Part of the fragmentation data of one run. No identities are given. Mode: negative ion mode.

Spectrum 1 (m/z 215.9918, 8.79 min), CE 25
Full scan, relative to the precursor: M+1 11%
144.007 ... 2; 215.991 ... 100

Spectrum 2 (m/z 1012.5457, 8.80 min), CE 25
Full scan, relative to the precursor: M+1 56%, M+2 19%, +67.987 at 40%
112.984 ... 100; 180.972 ... 6; 816.549 ... 3

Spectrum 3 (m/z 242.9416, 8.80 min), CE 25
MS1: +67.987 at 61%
146.959 ... 30; 174.954 ... 100

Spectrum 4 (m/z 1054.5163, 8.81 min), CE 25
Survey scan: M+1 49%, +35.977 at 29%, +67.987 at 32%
112.984 ... 100; 180.971 ... 13; 191.059 ... 6; 729.269 ... 7

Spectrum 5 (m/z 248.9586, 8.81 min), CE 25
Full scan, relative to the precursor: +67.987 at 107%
112.984 ... 100; 180.910 ... 19

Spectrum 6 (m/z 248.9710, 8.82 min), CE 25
112.984 ... 77; 136.908 ... 3; 180.910 ... 17; 248.971 ... 100

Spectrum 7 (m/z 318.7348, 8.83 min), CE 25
107.958 ... 1; 109.132 ... 1; 174.954 ... 2; 318.735 ... 100

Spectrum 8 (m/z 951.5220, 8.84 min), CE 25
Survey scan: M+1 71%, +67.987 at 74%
112.984 ... 100; 180.972 ... 10; 230.208 ... 3; 248.958 ... 8

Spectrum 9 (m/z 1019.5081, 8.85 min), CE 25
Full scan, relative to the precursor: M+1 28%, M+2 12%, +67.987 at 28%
110.924 ... 6; 112.984 ... 100; 136.907 ... 5; 180.971 ... 14; 196.912 ... 6; 248.899 ... 8; 248.958 ... 31; 341.393 ... 6; 536.885 ... 6; 692.624 ... 7; 905.573 ... 7

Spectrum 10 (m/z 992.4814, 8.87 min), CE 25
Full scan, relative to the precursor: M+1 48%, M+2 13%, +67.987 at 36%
152.993 ... 10; 262.007 ... 7; 283.261 ... 18; 327.230 ... 8; 419.254 ... 30; 546.277 ... 19; 769.482 ... 13; 856.505 ... 100; 924.490 ... 41

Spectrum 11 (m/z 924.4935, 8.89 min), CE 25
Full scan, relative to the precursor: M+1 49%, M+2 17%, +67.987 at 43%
152.994 ... 17; 205.981 ... 4; 262.007 ... 5; 280.018 ... 3; 283.263 ... 27; 327.231 ... 6; 419.254 ... 29; 459.246 ... 5; 463.223 ... 5; 546.278 ... 30; 590.248 ... 7; 769.474 ... 14; 856.506 ... 100; 924.493 ... 17

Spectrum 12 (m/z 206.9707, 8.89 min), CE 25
118.991 ... 13; 121.028 ... 3; 162.981 ... 100; 206.971 ... 42

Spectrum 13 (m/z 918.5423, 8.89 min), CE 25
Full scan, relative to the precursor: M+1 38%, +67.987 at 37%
78.959 ... 3; 110.930 ... 4; 112.984 ... 100; 134.119 ... 4; 180.920 ... 5; 225.813 ... 4; 254.958 ... 20; 295.983 ... 27; 428.193 ... 4; 447.178 ... 4; 470.823 ... 5; 608.247 ... 9; 658.086 ... 5; 720.643 ... 5; 831.445 ... 11

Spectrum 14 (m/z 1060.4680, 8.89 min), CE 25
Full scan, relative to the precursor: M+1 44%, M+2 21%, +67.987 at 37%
110.917 ... 18; 126.903 ... 16; 156.025 ... 11; 228.827 ... 17; 260.720 ... 11; 419.254 ... 20; 546.280 ... 28; 768.587 ... 11; 815.351 ... 12; 856.510 ... 100; 924.504 ... 80

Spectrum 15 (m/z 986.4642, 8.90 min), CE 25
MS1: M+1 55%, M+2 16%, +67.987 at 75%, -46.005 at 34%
112.984 ... 55; 126.903 ... 9; 180.971 ... 8; 254.957 ... 15; 257.830 ... 7; 295.982 ... 14; 359.738 ... 8; 584.589 ... 7; 608.249 ... 11; 831.436 ... 10; 918.479 ... 100

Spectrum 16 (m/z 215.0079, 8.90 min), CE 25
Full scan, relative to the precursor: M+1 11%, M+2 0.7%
214.958 ... 1; 215.008 ... 100; 215.056 ... 1

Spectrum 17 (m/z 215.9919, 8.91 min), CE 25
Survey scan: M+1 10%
144.007 ... 2; 215.992 ... 100

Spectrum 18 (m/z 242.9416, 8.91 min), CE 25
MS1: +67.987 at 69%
146.959 ... 30; 174.954 ... 100

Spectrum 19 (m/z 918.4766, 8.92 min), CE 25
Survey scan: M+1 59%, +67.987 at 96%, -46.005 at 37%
110.922 ... 10; 112.984 ... 99; 236.947 ... 10; 254.957 ... 29; 295.984 ... 29; 519.186 ... 9; 577.626 ... 9; 582.782 ... 9; 608.253 ... 8; 694.525 ... 8; 831.438 ... 24; 918.474 ... 100

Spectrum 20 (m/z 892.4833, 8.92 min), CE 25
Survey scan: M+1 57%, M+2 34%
152.994 ... 21; 283.262 ... 35; 419.255 ... 25; 459.252 ... 13; 546.280 ... 30; 678.704 ... 15; 693.820 ... 13; 856.504 ... 100; 874.443 ... 16

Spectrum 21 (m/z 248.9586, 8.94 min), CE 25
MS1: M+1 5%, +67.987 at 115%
112.984 ... 100; 136.908 ... 3; 180.911 ... 21

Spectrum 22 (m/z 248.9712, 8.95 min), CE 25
112.984 ... 78; 180.911 ... 18; 248.971 ... 100

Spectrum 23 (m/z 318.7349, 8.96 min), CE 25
112.984 ... 1; 168.805 ... 1; 318.735 ... 100

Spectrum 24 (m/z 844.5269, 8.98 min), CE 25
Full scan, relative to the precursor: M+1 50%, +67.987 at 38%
112.984 ... 100

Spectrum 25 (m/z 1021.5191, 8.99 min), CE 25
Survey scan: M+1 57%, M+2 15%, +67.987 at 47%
223.000 ... 5; 241.009 ... 19; 283.261 ... 11; 303.230 ... 19; 419.255 ... 9; 581.308 ... 8; 601.276 ... 3; 885.544 ... 100

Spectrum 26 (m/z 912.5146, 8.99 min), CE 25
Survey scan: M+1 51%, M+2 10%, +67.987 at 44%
112.984 ... 100; 126.903 ... 65; 130.159 ... 7; 230.249 ... 16; 241.010 ... 7; 283.262 ... 8; 366.308 ... 7; 441.251 ... 8

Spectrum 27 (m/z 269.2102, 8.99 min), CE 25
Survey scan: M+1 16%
225.220 ... 6; 269.210 ... 100

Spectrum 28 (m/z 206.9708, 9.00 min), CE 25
118.991 ... 14; 121.028 ... 4; 162.981 ... 100; 206.971 ... 48

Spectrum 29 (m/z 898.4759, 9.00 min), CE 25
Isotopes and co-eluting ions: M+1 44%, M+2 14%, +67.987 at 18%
112.984 ... 15; 229.195 ... 5; 255.231 ... 47; 283.240 ... 24; 327.230 ... 85; 442.045 ... 4; 452.274 ... 19; 721.193 ... 5; 762.503 ... 100; 830.487 ... 7; 850.132 ... 5; 852.469 ... 8

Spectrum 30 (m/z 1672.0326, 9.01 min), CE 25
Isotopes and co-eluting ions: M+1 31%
78.957 ... 6; 98.394 ... 3; 152.994 ... 7; 223.000 ... 4; 241.010 ... 24; 283.262 ... 24; 297.036 ... 4; 303.231 ... 24; 419.251 ... 10; 581.303 ... 10; 599.321 ... 3; 885.543 ... 100; 886.548 ... 10; 887.547 ... 6; 888.544 ... 5

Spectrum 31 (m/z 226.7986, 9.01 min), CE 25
126.903 ... 6; 144.865 ... 3; 183.100 ... 4; 183.137 ... 5; 226.799 ... 100

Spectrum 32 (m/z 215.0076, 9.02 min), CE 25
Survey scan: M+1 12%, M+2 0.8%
215.008 ... 100; 215.047 ... 1; 215.057 ... 1; 215.127 ... 1

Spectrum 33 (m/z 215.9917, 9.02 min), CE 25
144.007 ... 2; 215.991 ... 100

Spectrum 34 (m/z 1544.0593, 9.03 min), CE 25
84.722 ... 3; 140.010 ... 4; 196.036 ... 4; 229.193 ... 4; 255.231 ... 74; 283.241 ... 38; 327.230 ... 100; 328.234 ... 4; 434.263 ... 3; 452.274 ... 18; 762.503 ... 89; 763.507 ... 4

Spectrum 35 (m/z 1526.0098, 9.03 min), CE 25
84.722 ... 3; 140.010 ... 6; 196.036 ... 5; 229.194 ... 8; 255.231 ... 76; 283.241 ... 41; 301.549 ... 8; 327.230 ... 100; 328.235 ... 4; 452.276 ... 17; 762.502 ... 85; 763.503 ... 5

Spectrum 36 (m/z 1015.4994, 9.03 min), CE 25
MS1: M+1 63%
214.115 ... 8; 236.946 ... 14; 371.002 ... 9; 399.001 ... 35; 417.009 ... 100; 544.233 ... 9; 546.643 ... 7; 637.260 ... 9; 683.267 ... 21; 703.241 ... 12; 880.712 ... 9

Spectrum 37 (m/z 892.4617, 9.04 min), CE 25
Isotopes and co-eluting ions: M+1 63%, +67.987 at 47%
88.120 ... 15; 190.804 ... 14; 256.297 ... 18; 297.999 ... 26; 457.187 ... 35; 536.229 ... 67; 608.231 ... 21; 677.290 ... 18; 688.608 ... 14; 892.456 ... 100

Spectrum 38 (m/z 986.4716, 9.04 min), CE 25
83.967 ... 36; 96.958 ... 74; 168.026 ... 37; 312.940 ... 54; 385.179 ... 37; 386.977 ... 48; 617.965 ... 37; 653.238 ... 100; 673.208 ... 74; 674.213 ... 43; 685.231 ... 58; 686.221 ... 49

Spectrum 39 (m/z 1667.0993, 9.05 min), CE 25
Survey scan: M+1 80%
89.421 ... 3; 92.428 ... 3; 98.393 ... 4; 152.994 ... 4; 241.011 ... 16; 283.263 ... 16; 301.554 ... 18; 303.230 ... 22; 333.348 ... 3; 419.255 ... 11; 526.231 ... 3; 581.306 ... 9; 604.535 ... 3; 622.409 ... 3; 885.544 ... 100; 1437.544 ... 4; 1570.567 ... 4

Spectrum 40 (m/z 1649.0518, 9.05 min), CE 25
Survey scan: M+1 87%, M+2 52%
78.256 ... 5; 196.941 ... 6; 223.000 ... 9; 241.009 ... 17; 276.430 ... 6; 282.632 ... 6; 283.262 ... 19; 301.532 ... 42; 303.230 ... 13; 338.556 ... 6; 419.251 ... 11; 581.301 ... 10; 660.193 ... 6; 885.544 ... 100

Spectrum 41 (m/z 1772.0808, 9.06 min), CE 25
84.571 ... 6; 87.643 ... 6; 94.235 ... 6; 95.854 ... 5; 110.922 ... 8; 112.974 ... 7; 126.202 ... 7; 241.010 ... 13; 283.262 ... 13; 301.533 ... 18; 301.568 ... 7; 303.231 ... 23; 419.256 ... 14; 581.304 ... 11; 828.221 ... 6; 885.543 ... 100; 950.155 ... 7; 1632.964 ... 8

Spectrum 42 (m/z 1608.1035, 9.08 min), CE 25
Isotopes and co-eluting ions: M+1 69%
95.248 ... 10; 123.577 ... 11; 144.868 ... 12; 163.202 ... 10; 229.289 ... 17; 255.230 ... 25; 301.543 ... 13; 303.230 ... 100; 399.534 ... 14; 429.051 ... 10; 480.302 ... 14; 766.537 ... 72; 1498.403 ... 13

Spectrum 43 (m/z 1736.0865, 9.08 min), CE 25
98.393 ... 4; 152.993 ... 5; 230.711 ... 3; 241.009 ... 17; 283.262 ... 17; 303.231 ... 19; 419.254 ... 9; 581.301 ... 10; 885.543 ... 100

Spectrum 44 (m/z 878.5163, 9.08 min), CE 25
79.956 ... 6; 96.958 ... 100; 110.911 ... 5; 417.683 ... 4; 628.784 ... 5; 711.808 ... 5; 721.747 ... 5; 749.491 ... 5; 878.508 ... 5

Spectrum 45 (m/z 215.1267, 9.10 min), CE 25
214.959 ... 1; 215.008 ... 100; 215.126 ... 1

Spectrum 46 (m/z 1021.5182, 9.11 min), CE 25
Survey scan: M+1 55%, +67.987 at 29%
119.933 ... 4; 172.178 ... 3; 212.016 ... 4; 223.001 ... 4; 241.010 ... 21; 281.883 ... 4; 283.263 ... 15; 303.230 ... 17; 419.256 ... 14; 551.021 ... 4; 574.572 ... 4; 581.306 ... 11; 599.317 ... 4; 885.545 ... 100; 1016.035 ... 4

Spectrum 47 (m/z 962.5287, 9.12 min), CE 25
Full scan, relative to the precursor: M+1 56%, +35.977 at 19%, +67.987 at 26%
112.984 ... 100; 180.971 ... 7

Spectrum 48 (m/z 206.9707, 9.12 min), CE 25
118.991 ... 17; 162.981 ... 100; 206.971 ... 43

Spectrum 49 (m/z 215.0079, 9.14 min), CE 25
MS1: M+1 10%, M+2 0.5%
214.959 ... 1; 215.008 ... 100; 215.056 ... 1; 215.127 ... 1

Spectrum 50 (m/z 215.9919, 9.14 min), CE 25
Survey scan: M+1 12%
144.007 ... 2; 215.992 ... 100

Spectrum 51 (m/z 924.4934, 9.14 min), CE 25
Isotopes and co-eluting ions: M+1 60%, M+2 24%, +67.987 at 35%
112.984 ... 13; 152.993 ... 3; 196.035 ... 6; 229.194 ... 5; 281.246 ... 54; 283.240 ... 31; 327.230 ... 100; 419.256 ... 4; 478.290 ... 15; 788.519 ... 92; 856.504 ... 17; 878.469 ... 7

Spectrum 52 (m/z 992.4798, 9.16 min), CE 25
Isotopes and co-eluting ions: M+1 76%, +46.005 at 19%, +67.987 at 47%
112.984 ... 41; 152.029 ... 12; 243.988 ... 11; 281.247 ... 46; 283.241 ... 39; 327.230 ... 90; 403.455 ... 15; 417.010 ... 18; 467.146 ... 12; 478.291 ... 19; 518.976 ... 12; 788.520 ... 100; 856.507 ... 25

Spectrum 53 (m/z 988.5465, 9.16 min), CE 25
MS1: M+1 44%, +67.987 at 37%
112.984 ... 100; 180.972 ... 5; 200.805 ... 3; 231.081 ... 3; 284.147 ... 3; 303.232 ... 3; 359.681 ... 4; 378.983 ... 3; 578.405 ... 3; 597.795 ... 3; 920.486 ... 5

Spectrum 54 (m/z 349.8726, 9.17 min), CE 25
105.928 ... 2; 126.903 ... 9; 349.872 ... 100

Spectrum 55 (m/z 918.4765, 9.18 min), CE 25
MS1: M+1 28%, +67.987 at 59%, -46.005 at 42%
112.984 ... 26; 265.849 ... 21; 268.135 ... 24; 319.095 ... 21; 335.969 ... 20; 457.188 ... 35; 562.245 ... 31; 608.223 ... 34; 918.474 ... 100

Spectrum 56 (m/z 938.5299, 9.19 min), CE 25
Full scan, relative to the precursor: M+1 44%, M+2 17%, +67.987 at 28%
112.984 ... 100; 180.971 ... 8

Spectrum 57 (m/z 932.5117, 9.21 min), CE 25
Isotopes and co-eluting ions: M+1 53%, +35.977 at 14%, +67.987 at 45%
118.964 ... 4; 146.959 ... 33; 174.954 ... 100; 863.562 ... 3

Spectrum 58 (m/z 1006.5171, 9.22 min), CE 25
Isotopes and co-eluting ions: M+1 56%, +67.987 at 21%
112.984 ... 100; 125.056 ... 5; 180.972 ... 10; 248.959 ... 11; 349.024 ... 6; 411.140 ... 6; 697.875 ... 7

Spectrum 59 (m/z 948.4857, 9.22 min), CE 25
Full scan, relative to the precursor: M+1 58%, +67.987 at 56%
102.947 ... 39; 110.926 ... 4; 146.937 ... 100; 152.190 ... 4; 190.927 ... 45; 675.759 ... 4

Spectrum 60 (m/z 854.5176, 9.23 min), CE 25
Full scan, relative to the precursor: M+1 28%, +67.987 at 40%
79.955 ... 4; 96.958 ... 100; 281.247 ... 5; 303.231 ... 8; 304.234 ... 7

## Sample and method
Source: Mus musculus
Mass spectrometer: Thermo Q Exactive Plus Orbitrap
Time: 16 weeks
Treatment: normal diet
Method: negative mode, reversed phase C18
Genotype: LBP overexpression knock-in (LBP KI/KI)
Material: liver
Data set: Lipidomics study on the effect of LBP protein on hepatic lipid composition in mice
